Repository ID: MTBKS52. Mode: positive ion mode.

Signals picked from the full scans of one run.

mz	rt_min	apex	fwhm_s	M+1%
149.031	17.08	1.5e1	7	-
493.459	17.08	1.3e1	7	-
536.525	17.09	3.6e1	7	-
633.626	17.09	3.6e1	4	-
717.697	17.09	1.6e1	7	-
545.497	17.09	1.4e1	6	-
616.584	17.10	3.8e1	3	-
609.612	17.10	3.7e1	8	-
454.449	17.10	1.3e1	4	-
478.443	17.10	1.2e1	3	-
742.513	17.11	3.8e1	5	-
658.631	17.11	3.7e1	7	-
391.286	17.11	2.4e1	3	-
743.504	17.11	2.4e1	3	-
558.516	17.11	2.0e1	2	-
250.184	17.11	1.8e1	5	-
149.935	17.11	1.5e1	5	-
315.185	17.11	1.1e1	3	-
562.537	17.12	4.4e1	11	-
674.666	17.12	4.2e1	8	53
512.531	17.12	3.2e1	4	37
670.630	17.12	2.8e1	10	-
520.486	17.12	2.7e1	5	-
217.115	17.12	2.5e1	7	-
704.729	17.12	2.4e1	3	-
631.612	17.12	2.1e1	9	-
112.021	17.12	1.0e1	2	-
477.414	17.12	7.1e0	3	-
624.656	17.12	4.2e1	4	-
588.548	17.12	3.1e1	6	-
747.534	17.12	3.1e1	3	-
680.490	17.12	2.4e1	4	-
703.685	17.12	2.0e1	4	-
505.454	17.12	1.6e1	5	-
734.767	17.12	9.1e0	4	-
534.495	17.13	3.6e1	7	-
619.601	17.13	3.1e1	4	-
556.586	17.13	2.2e1	3	-
171.154	17.13	1.2e1	12	-
185.002	17.13	6.1e0	4	-
548.524	17.14	3.9e1	9	-
593.582	17.14	3.8e1	4	-
574.535	17.14	3.8e1	19	-
652.674	17.14	3.4e1	9	-
666.667	17.14	3.0e1	5	-
625.647	17.14	3.0e1	16	-
567.578	17.14	2.7e1	3	-
689.160	17.14	2.2e1	5	-
129.993	17.14	2.2e1	16	-
613.566	17.14	1.6e1	4	-
650.661	17.15	3.9e1	7	-
555.571	17.15	2.1e1	6	-
619.458	17.15	2.0e1	6	-
679.701	17.15	1.8e1	7	-
273.178	17.16	4.1e1	5	-
690.686	17.16	2.9e1	7	-
532.493	17.16	2.8e1	4	-
714.698	17.16	1.3e1	4	-
576.555	17.17	4.5e1	17	-
567.569	17.17	3.4e1	11	-
419.327	17.17	3.4e1	8	-
591.579	17.17	2.7e1	6	-
617.566	17.17	2.2e1	3	-
712.245	17.17	2.0e1	5	-
158.969	17.17	1.9e1	4	-
136.030	17.17	1.3e1	3	-
488.365	17.17	1.3e1	4	-
621.617	17.17	3.7e1	7	-
603.565	17.17	3.0e1	8	-
635.650	17.17	2.9e1	4	-
393.305	17.17	1.6e1	6	-
495.482	17.17	1.3e1	6	-
273.170	17.18	4.6e1	4	-
623.639	17.18	3.4e1	6	-
466.440	17.18	2.4e1	4	-
359.243	17.18	2.0e1	4	-
657.602	17.18	1.8e1	3	-
693.720	17.18	1.6e1	5	-
149.937	17.18	1.4e1	4	-
700.223	17.19	4.6e1	9	-
702.675	17.19	3.5e1	5	-
637.624	17.19	3.0e1	4	-
570.472	17.19	2.9e1	3	-
215.133	17.19	2.4e1	8	-
575.538	17.19	2.3e1	9	-
706.723	17.19	2.0e1	2	-
587.539	17.19	1.7e1	8	-
715.721	17.19	1.3e1	4	-
513.540	17.19	1.1e1	5	-
602.575	17.20	4.0e1	4	-
579.569	17.20	3.3e1	6	-
702.212	17.20	1.6e1	5	-
717.724	17.20	1.1e1	2	-
633.622	17.21	3.2e1	5	-
534.514	17.21	2.6e1	4	-
583.594	17.21	2.3e1	4	-
681.676	17.21	1.2e1	3	-
400.317	17.21	1.1e1	4	-
660.651	17.22	4.4e1	9	-
103.961	17.22	3.1e1	5	-
635.632	17.22	2.9e1	10	-
619.582	17.22	2.8e1	4	-
551.538	17.22	2.7e1	9	-
158.973	17.22	2.2e1	3	-
499.500	17.22	1.6e1	5	-
664.670	17.23	4.5e1	9	-
676.680	17.23	3.9e1	8	-
623.622	17.23	3.3e1	8	-
605.570	17.23	2.9e1	6	-
656.616	17.23	2.4e1	5	-
720.741	17.23	1.9e1	6	-
703.684	17.23	1.8e1	4	-
581.592	17.23	3.4e1	7	-
556.580	17.23	2.8e1	5	-
575.417	17.23	2.2e1	4	-
519.459	17.23	1.8e1	4	-
725.677	17.23	7.1e0	4	-
616.579	17.24	4.2e1	6	-
588.553	17.24	4.1e1	5	-
562.548	17.24	4.0e1	7	-
661.658	17.24	3.1e1	4	-
645.621	17.24	3.0e1	3	-
419.319	17.24	2.7e1	4	-
651.666	17.24	2.3e1	4	-
494.472	17.24	2.2e1	5	-
229.150	17.24	2.1e1	6	-
687.655	17.24	2.1e1	3	-
598.639	17.24	2.1e1	4	-
533.483	17.24	2.0e1	4	-
526.542	17.25	4.4e1	4	-
413.272	17.25	3.5e1	12	-
565.561	17.25	3.1e1	8	-
692.722	17.25	2.7e1	4	-
498.507	17.25	2.2e1	8	-
663.652	17.25	1.9e1	7	-
399.308	17.26	4.1e1	3	-
526.427	17.26	2.7e1	7	-
675.666	17.26	2.1e1	5	-
751.537	17.26	1.9e1	5	-
628.579	17.27	3.9e1	6	-
226.956	17.27	3.2e1	3	-
586.541	17.27	2.9e1	6	-
549.518	17.27	2.1e1	5	-
707.505	17.27	1.4e1	7	-
644.610	17.28	4.4e1	9	-
510.495	17.28	3.6e1	8	-
487.368	17.28	3.0e1	7	-
355.290	17.28	3.0e1	5	-
567.569	17.28	2.8e1	3	-
677.663	17.28	2.1e1	3	-
539.542	17.28	2.1e1	7	-
496.488	17.28	4.0e1	4	-
536.523	17.28	3.9e1	15	-
609.624	17.28	3.4e1	7	-
512.525	17.28	2.8e1	6	-
215.131	17.28	2.1e1	7	-
569.580	17.28	1.8e1	4	-
500.531	17.28	1.0e1	3	-
752.710	17.28	8.1e0	5	-
591.570	17.29	2.4e1	5	-
665.671	17.29	2.4e1	3	-
629.589	17.29	1.9e1	3	-
535.497	17.29	1.7e1	6	-
672.645	17.30	3.0e1	9	-
690.700	17.30	2.5e1	4	-
700.687	17.30	2.3e1	7	-
391.288	17.30	2.1e1	6	-
518.478	17.30	2.0e1	4	-
331.212	17.30	1.7e1	4	-
729.701	17.30	7.3e0	3	-
621.608	17.31	3.5e1	8	-
492.452	17.31	1.4e1	4	-
503.435	17.31	1.4e1	4	-
171.150	17.31	1.2e1	3	-
470.485	17.31	9.9e0	4	-
663.658	17.32	2.6e1	4	-
656.628	17.32	2.5e1	6	-
129.990	17.32	2.5e1	11	-
532.486	17.32	2.4e1	6	-
541.558	17.32	1.7e1	7	-
699.661	17.32	1.2e1	7	-
742.703	17.32	1.2e1	5	-
581.455	17.32	6.1e0	7	-
508.481	17.33	3.2e1	5	-
551.548	17.33	3.1e1	4	-
682.640	17.33	2.1e1	7	-
557.479	17.33	1.7e1	5	-
505.446	17.33	1.6e1	9	-
614.548	17.33	4.0e1	7	-
522.518	17.33	3.0e1	5	-
700.673	17.33	2.2e1	3	-
611.633	17.34	3.4e1	5	-
635.622	17.34	3.4e1	4	-
593.593	17.34	3.2e1	5	-
215.135	17.34	2.5e1	5	-
716.712	17.34	1.5e1	3	-
683.630	17.34	1.3e1	5	-
528.560	17.34	1.2e1	5	-
650.660	17.35	4.5e1	7	-
656.614	17.35	3.0e1	4	-
